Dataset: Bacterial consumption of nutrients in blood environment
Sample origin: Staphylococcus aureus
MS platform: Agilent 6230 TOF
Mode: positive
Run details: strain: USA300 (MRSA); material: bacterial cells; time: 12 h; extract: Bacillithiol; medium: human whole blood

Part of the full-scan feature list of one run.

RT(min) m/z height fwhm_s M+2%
0.94 148.130 7.2e4 27 -
0.96 133.119 7.9e4 7 -
0.98 546.340 2.4e5 6 -
0.98 405.250 8.1e4 7 -
0.98 616.453 8.1e4 12 18
0.99 547.355 2.0e5 7 8
0.99 533.346 1.7e5 6 -
0.99 545.345 1.0e5 5 -
0.99 504.330 6.0e4 14 -
0.99 718.352 5.3e4 10 -
1.01 637.314 5.6e4 4 -
1.03 406.259 2.6e5 6 -
1.03 429.375 1.1e5 10 -
1.03 430.380 5.1e4 9 -
1.03 377.327 5.0e4 14 -
1.04 391.290 6.3e6 7 5
1.04 331.196 7.7e5 8 5
1.04 520.440 3.2e5 9 9
1.04 363.178 2.8e5 7 -
1.04 303.237 2.4e5 7 -
1.04 413.272 2.4e5 7 -
1.04 454.298 2.3e5 7 -
1.04 339.349 2.2e5 10 -
1.04 149.025 1.8e5 8 -
1.04 223.099 1.5e5 7 -
1.04 492.329 1.4e5 7 -
1.04 429.247 1.1e5 7 -
1.04 471.314 1.0e5 7 -
1.04 663.457 9.9e4 9 17
1.04 803.545 9.7e4 7 17
1.04 167.038 6.5e4 6 -
1.04 251.051 6.3e4 7 -
1.04 473.327 5.9e4 8 -
1.06 279.164 1.4e6 7 -
1.06 563.270 5.0e5 8 8
1.06 199.177 1.9e5 8 -
1.06 266.155 1.7e5 6 -
1.06 209.188 1.1e5 5 -
1.06 217.184 7.4e4 8 -
1.06 259.198 7.1e4 8 -
